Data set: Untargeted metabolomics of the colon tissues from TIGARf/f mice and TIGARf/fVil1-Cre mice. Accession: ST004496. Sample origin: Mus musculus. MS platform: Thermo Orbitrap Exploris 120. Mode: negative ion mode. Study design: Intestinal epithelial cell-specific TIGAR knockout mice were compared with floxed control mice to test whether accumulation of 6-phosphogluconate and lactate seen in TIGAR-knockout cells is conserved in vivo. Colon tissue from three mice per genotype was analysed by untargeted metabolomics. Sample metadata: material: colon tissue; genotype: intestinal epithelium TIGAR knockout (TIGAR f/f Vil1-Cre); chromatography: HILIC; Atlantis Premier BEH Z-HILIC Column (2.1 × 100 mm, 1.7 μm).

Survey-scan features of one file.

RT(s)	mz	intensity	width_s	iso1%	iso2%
3	89.0244	1.8e6	1	-	-
3	128.0354	5.0e5	2	-	-
5	112.0517	1.9e6	1	-	-
5	168.9893	1.9e6	3	-	-
5	128.0354	5.0e5	3	-	-
8	83.0251	3.7e5	11	-	-
10	112.0517	1.9e6	3	-	-
10	168.9894	1.9e6	3	-	-
10	128.0353	4.9e5	6	-	-
10	89.0244	2.0e6	2	-	-
11	168.9894	1.8e6	5	-	-
13	89.0244	2.1e6	2	-	-
14	128.0353	5.0e5	4	-	-
14	89.0244	2.0e6	1	-	-
15	83.0251	3.6e5	4	6	-
15	88.0404	7.7e5	1	-	-
15	85.0043	3.7e5	5	-	-
16	112.0517	1.8e6	2	-	-
16	128.0353	4.9e5	1	-	-
17	168.9894	1.8e6	3	-	-
17	128.0353	4.7e5	1	-	-
18	143.9915	3.8e5	6	-	-
20	83.0251	3.7e5	4	-	-
20	141.0170	2.1e6	12	-	-
20	387.1557	4.5e5	1	-	-
20	74.0247	4.2e5	12	-	-
20	126.9051	3.8e5	3	-	-
20	851.2028	3.7e5	1	-	-
20	595.1535	1.4e6	2	20	-
20	659.1658	1.3e6	2	22	-
20	723.1784	1.2e6	2	24	-
20	407.2951	1.0e6	1	-	-
20	489.2599	8.5e5	2	38	-
20	531.1410	7.9e5	1	-	-
20	787.1908	5.4e5	1	-	-
20	611.1483	3.6e5	1	-	-
20	555.2857	3.7e6	2	29	-
20	443.2470	2.3e6	2	26	-
20	661.4390	2.0e6	2	46	-
20	655.4215	1.9e6	2	45	-
20	534.2624	1.7e6	2	29	-
20	969.5537	1.0e6	1	60	-
20	165.0408	8.5e5	2	-	-
20	571.2596	6.7e5	2	-	-
20	339.2322	5.8e5	2	-	-
20	947.5716	4.8e5	1	-	-
20	461.3631	4.6e5	1	-	-
20	564.3441	4.4e5	2	-	-
20	458.2587	4.3e5	1	-	-
20	447.0635	4.1e5	2	-	-
20	179.0561	3.6e5	3	-	-
21	865.5020	3.7e6	2	48	25
21	415.3060	3.1e6	1	26	-
21	439.3060	2.8e6	2	32	-
21	461.2904	1.7e6	1	30	23
21	434.2655	1.6e6	2	-	-
21	91.0221	1.3e6	2	-	-
21	462.2049	1.2e6	2	-	-
21	513.3218	8.4e5	1	-	-
21	277.1660	8.3e5	2	-	-
21	507.2877	6.6e5	1	-	-
21	463.3063	6.4e5	1	-	-
21	842.5062	6.3e5	2	-	-
21	843.5169	5.7e5	1	-	-
21	299.0264	5.4e5	1	-	-
21	118.3215	5.4e5	1	-	-
21	390.2394	4.8e5	1	-	-
21	465.3217	4.7e5	1	-	-
21	313.0785	4.4e5	1	-	-
21	478.1994	4.2e5	1	-	-
21	327.1460	3.7e5	1	-	-
21	574.2339	3.6e5	1	-	-
21	301.1661	3.5e6	2	16	-
21	413.2670	2.0e6	2	-	-
21	817.5027	1.3e6	1	40	-
21	389.2904	1.2e6	1	-	-
21	433.2141	8.7e5	2	-	-
21	149.0095	8.1e5	2	-	-
21	235.1703	7.4e5	2	-	-
21	537.2622	6.8e5	1	-	-
21	417.3221	6.4e5	1	-	-
21	819.5176	6.4e5	1	-	-
21	225.0076	5.5e5	1	-	-
21	291.1967	4.7e5	1	-	-
21	517.3533	3.4e6	2	-	-
21	387.2512	2.8e6	2	-	-
21	515.3377	2.6e6	2	32	-
21	250.1449	1.7e6	2	-	-
21	337.3111	1.7e6	2	-	-
21	267.1427	1.6e6	4	-	-
21	459.2301	1.4e6	2	-	-
21	465.3045	1.3e6	2	-	-
21	411.2513	1.1e6	1	-	-
21	706.5157	7.6e5	1	-	-
21	656.5007	2.6e6	2	33	-
21	335.2956	1.7e6	3	-	-
21	479.2835	1.5e6	2	-	-
21	678.4852	1.3e6	2	-	-
21	416.2412	1.2e6	2	-	-
21	388.1548	1.1e6	2	-	-
21	365.2669	1.1e6	1	-	-
21	311.2955	7.9e5	1	-	-
21	439.1888	6.9e5	1	-	-
22	224.0280	2.9e6	2	-	-
22	211.1339	2.9e6	2	-	-
22	695.4530	2.6e6	2	52	-
22	409.2355	2.3e6	6	-	-
22	655.4707	1.6e6	1	-	-
22	75.8085	8.4e5	1	-	-
22	239.0596	3.6e6	2	-	-
22	631.4711	2.3e6	4	-	-
22	70.3123	1.6e6	2	-	-
22	585.4869	1.6e6	2	-	-
22	630.4581	1.4e6	3	-	-
22	222.1581	1.4e6	2	-	-
22	191.1805	1.2e6	5	-	-
22	297.0470	2.3e6	2	-	-
22	482.2868	2.1e6	4	-	-
22	229.1962	2.1e6	2	-	-
22	341.2691	2.0e6	4	-	-
22	179.1078	2.0e6	2	-	-
22	606.9235	1.9e6	1	-	-
22	293.2486	1.6e6	4	-	-
22	475.2615	1.6e6	2	-	-
22	296.2676	1.4e6	2	-	-
22	518.3566	1.4e6	2	-	-
22	487.1971	1.4e6	2	-	-
22	75.8086	1.4e6	2	-	-
22	633.4864	1.3e6	2	-	-
22	519.3694	1.2e6	2	-	-
22	531.3326	1.1e6	2	-	-
23	267.1139	2.8e6	1	-	-
23	89.0244	2.6e6	4	-	-
23	653.4547	2.1e6	3	-	-
23	364.2545	2.0e6	4	-	-
23	356.2670	1.4e6	2	-	-
23	285.2587	3.1e6	3	-	-
23	606.4587	1.2e6	3	-	-
23	249.1496	3.0e6	3	-	-
23	388.2100	2.8e6	3	-	-
23	581.4549	2.6e6	4	-	-
23	607.4707	2.3e6	4	-	-
23	583.4707	2.3e6	3	-	-
23	629.4550	2.3e6	3	-	-
23	203.0741	2.2e6	3	-	-
23	328.2302	1.7e6	2	-	-
23	88.0404	1.3e6	15	-	-
23	309.2072	3.2e6	2	-	-
23	347.2586	2.6e6	4	-	-
23	245.1910	1.7e6	2	-	-
24	149.0608	2.5e6	4	-	-
24	386.2383	1.8e6	5	-	-
24	270.2518	1.0e6	4	-	-
24	410.2368	2.7e6	3	-	-
24	149.0096	2.7e6	2	-	-
24	557.4557	2.4e6	4	-	-
24	388.2524	2.1e6	3	-	-
24	559.4714	1.7e6	3	-	-
24	606.9230	1.3e6	2	-	-
24	390.2679	1.3e6	2	-	-
24	323.2592	1.3e6	3	-	-
24	401.2096	1.2e6	5	-	-
24	582.4583	1.1e6	3	-	-
24	345.2429	2.4e6	2	-	-
24	605.4549	2.3e6	3	-	-
24	362.2367	2.7e6	4	-	-
24	445.1865	1.5e6	4	-	-
24	392.1685	1.5e6	2	-	-
24	817.5788	6.1e5	4	-	-
25	305.1758	3.3e6	2	-	-
25	217.9764	2.0e6	1	-	-
25	840.5755	1.7e6	5	-	-
25	287.1653	1.5e6	2	-	-
25	113.0608	8.7e5	2	-	-
25	265.2172	8.5e5	2	-	-
25	249.1860	2.8e6	3	-	-
25	343.2272	2.6e6	3	-	-
25	135.0452	2.4e6	2	-	-
25	195.1391	2.4e6	2	-	-
25	239.2016	2.0e6	2	-	-
25	275.0053	1.5e6	1	-	-
25	303.2214	1.5e6	2	-	-
25	313.2749	9.0e5	2	-	-
25	144.0455	3.1e6	1	-	-
25	168.9893	2.8e6	13	-	-
25	237.1861	2.0e6	2	-	-
25	317.2122	1.9e6	2	-	-
25	211.1703	1.8e6	3	-	-
25	169.0870	1.5e6	2	-	-
25	239.1288	1.5e6	2	-	-
25	125.0972	1.4e6	1	-	-
25	207.1391	1.2e6	4	-	-
25	379.2250	9.7e5	3	-	-
25	608.4743	9.2e5	2	-	-
25	247.1703	4.9e5	2	-	-
26	146.0248	1.7e6	1	-	-
26	816.5756	1.4e6	4	-	-
26	407.2563	1.1e6	3	-	-
26	151.0401	1.0e6	1	-	-
26	287.2229	8.8e5	1	-	-
